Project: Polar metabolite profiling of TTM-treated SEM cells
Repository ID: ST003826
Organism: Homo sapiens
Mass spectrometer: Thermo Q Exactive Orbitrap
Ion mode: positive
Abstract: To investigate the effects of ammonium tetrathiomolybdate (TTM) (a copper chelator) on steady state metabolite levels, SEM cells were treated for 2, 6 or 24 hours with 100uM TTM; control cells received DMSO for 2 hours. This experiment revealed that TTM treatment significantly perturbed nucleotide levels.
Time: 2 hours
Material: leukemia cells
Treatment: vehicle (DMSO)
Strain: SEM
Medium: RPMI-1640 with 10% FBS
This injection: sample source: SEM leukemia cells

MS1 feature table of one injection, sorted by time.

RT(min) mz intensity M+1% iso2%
2.85 307.101 1.1e5 - -
2.85 136.076 9.6e4 - -
2.86 209.093 7.8e5 16 -
2.86 180.066 6.0e5 - -
2.86 226.119 5.0e5 - -
2.86 352.061 4.0e5 - -
2.86 242.285 3.2e5 - -
2.86 166.087 2.8e5 - -
2.86 235.119 2.0e5 - -
2.86 254.067 2.0e5 - -
2.86 80.021 1.8e5 - -
2.86 142.123 1.7e5 - -
2.88 155.089 6.8e5 - -
2.88 181.098 4.9e5 - -
2.88 170.118 3.6e5 - -
2.88 191.082 3.5e5 - -
2.88 299.125 3.0e5 - -
2.88 90.055 2.8e5 - -
2.88 200.056 2.3e5 - -
2.88 222.077 1.9e5 - -
2.88 140.127 1.7e5 - -
2.88 124.059 1.7e5 - -
2.88 196.097 1.7e5 - -
2.88 116.107 1.7e5 - -
2.88 203.184 1.4e5 - -
2.88 251.165 1.2e5 - -
2.88 155.095 1.1e5 - -
2.90 120.066 3.4e5 - -
2.90 355.064 2.6e5 - -
2.90 233.060 1.6e5 - -
2.94 141.103 5.2e5 - -
2.94 237.088 3.3e5 - -
2.94 200.112 2.4e5 - -
2.94 185.129 2.2e5 - -
2.94 194.045 1.7e5 - -
2.94 114.111 1.5e5 - -
2.94 504.889 1.5e5 - -
2.94 189.066 1.3e5 - -
2.94 313.177 1.3e5 - -
2.94 188.129 1.2e5 - -
2.94 284.332 1.1e5 - -
2.96 140.082 4.6e5 - -
2.96 188.092 3.5e5 - -
2.96 224.056 2.9e5 - -
2.96 122.072 2.4e5 - -
2.96 414.043 2.1e5 - -
2.96 253.129 2.0e5 - -
2.96 167.093 2.0e5 - -
2.96 255.171 1.7e5 - -
2.96 225.124 1.7e5 - -
2.96 265.082 1.4e5 - -
2.96 254.114 1.2e5 - -
2.98 246.171 7.1e5 - -
2.98 184.181 3.9e5 - -
2.98 252.087 3.0e5 - -
2.98 241.082 2.2e5 - -
2.98 281.140 1.7e5 - -
2.98 222.088 1.6e5 - -
2.98 169.069 1.6e5 - -
2.98 526.433 1.6e5 - -
2.98 97.040 1.5e5 - -
2.98 259.045 1.4e5 - -
2.98 171.186 1.3e5 - -
2.98 214.108 1.3e5 - -
2.98 449.339 1.2e5 - -
2.98 145.044 1.1e5 - -
2.98 128.144 1.1e5 - -
3.00 192.066 1.5e5 - -
3.00 228.124 1.1e5 - -
3.02 344.098 2.0e5 - -
3.02 164.071 1.9e5 - -
3.02 693.995 1.4e5 - -
3.04 184.109 3.2e5 - -
3.04 247.167 1.8e5 - -
3.04 80.050 1.6e5 - -
3.04 211.072 1.5e5 - -
3.04 148.097 1.5e5 - -
3.04 250.071 1.4e5 - -
3.04 308.280 1.2e5 - -
3.06 190.098 8.5e5 - -
3.06 498.881 4.8e5 - -
3.06 166.098 3.1e5 - -
3.06 202.108 3.1e5 - -
3.06 256.130 2.5e5 - -
3.06 158.166 2.1e5 - -
3.06 266.114 1.7e5 - -
3.06 116.107 1.6e5 - -
3.06 118.123 1.3e5 - -
3.06 326.254 1.2e5 - -
3.08 97.076 8.8e5 - -
3.08 238.119 3.3e5 - -
3.08 196.109 2.8e5 - -
3.08 142.087 2.0e5 - -
3.08 157.134 1.9e5 - -
3.08 204.124 1.7e5 - -
3.08 244.117 1.7e5 - -
3.08 143.155 1.4e5 - -
3.10 187.072 6.7e5 - -
3.10 170.045 6.7e5 - -
3.10 108.045 4.4e5 - -
3.10 136.087 2.3e5 - -
3.10 233.093 1.6e5 - -
3.10 428.277 1.6e5 - -
3.10 164.067 1.6e5 - -
3.10 445.384 1.5e5 - -
3.10 179.093 1.4e5 - -
3.11 482.907 6.2e5 - -
3.11 479.947 5.1e5 - -
3.11 154.098 3.2e5 - -
3.11 505.983 2.4e5 - -
3.11 250.119 1.8e5 - -
3.11 210.101 1.7e5 - -
3.11 117.114 1.5e5 - -
3.11 394.354 1.5e5 - -
3.11 219.077 1.4e5 - -
3.11 115.076 1.3e5 - -
3.11 245.108 1.3e5 - -
3.13 910.852 2.7e5 - -
3.13 389.026 2.0e5 - -
3.13 230.066 2.0e5 - -
3.13 311.124 1.9e5 - -
3.13 393.160 1.5e5 - -
3.15 212.103 5.4e5 - -
3.15 194.093 3.2e5 - -
3.15 193.062 2.5e5 - -
3.15 241.119 2.5e5 - -
3.15 98.072 2.0e5 - -
3.15 294.055 1.8e5 - -
3.15 282.098 1.7e5 - -
3.17 311.074 6.8e5 - -
3.17 311.034 4.9e5 - -
3.17 138.079 2.8e5 - -
3.17 441.272 2.7e5 - -
3.17 116.144 2.4e5 - -
3.17 172.097 1.6e5 - -
3.17 268.082 1.5e5 - -
3.19 347.145 9.2e5 - -
3.19 119.061 7.5e5 - -
3.19 185.072 2.8e5 - -
3.19 72.081 2.6e5 - -
3.19 278.146 2.2e5 - -
3.19 254.103 1.9e5 - -
3.19 226.160 1.7e5 - -
3.19 300.108 1.7e5 - -
3.19 112.095 1.5e5 - -
3.19 239.176 1.4e5 - -
3.21 263.070 6.8e5 - -
3.21 478.955 5.7e5 - -
3.21 267.098 4.0e5 - -
3.21 202.091 2.8e5 - -
3.21 238.072 2.7e5 - -
3.21 132.102 1.8e5 - -
3.21 663.025 1.7e5 - -
3.21 119.090 1.6e5 - -
3.21 112.040 1.5e5 - -
3.23 121.040 3.9e5 - -
3.23 401.185 2.8e5 - -
3.23 196.097 1.2e5 - -
3.25 119.061 9.1e5 - -
3.25 208.082 7.3e5 - -
3.25 367.044 6.9e5 - -
3.25 599.059 4.7e5 - -
3.25 545.060 4.5e5 - -
3.25 342.135 3.8e5 - -
3.25 297.109 3.3e5 - -
3.25 366.048 2.7e5 - -
3.25 156.150 2.5e5 - -
3.25 445.022 2.4e5 - -
3.25 180.077 2.3e5 - -
3.25 905.897 2.2e5 - -
3.25 159.150 2.0e5 - -
3.25 206.103 2.0e5 - -
3.25 223.108 1.9e5 - -
3.25 249.088 1.8e5 - -
3.25 160.087 1.8e5 - -
3.25 313.121 1.6e5 - -
3.25 259.129 1.3e5 - -
3.25 87.092 1.2e5 - -
3.27 211.089 8.9e5 - -
3.27 192.082 5.8e5 - -
3.27 154.074 4.1e5 - -
3.27 462.363 3.8e5 - -
3.27 376.168 3.5e5 - -
3.27 307.077 3.0e5 - -
3.27 169.061 2.9e5 - -
3.27 86.060 2.7e5 - -
3.27 286.141 2.3e5 - -
3.27 229.100 1.9e5 - -
3.27 258.117 1.7e5 - -
3.29 114.068 6.2e5 - -
3.29 662.023 6.1e5 - -
3.29 113.066 5.7e5 - -
3.29 185.079 5.5e5 - -
3.29 288.070 3.7e5 - -
3.29 198.088 2.9e5 - -
3.29 122.060 2.1e5 - -
3.29 279.098 1.9e5 - -
3.29 403.306 1.7e5 - -
3.31 234.078 6.4e5 - -
3.31 346.071 5.0e5 - -
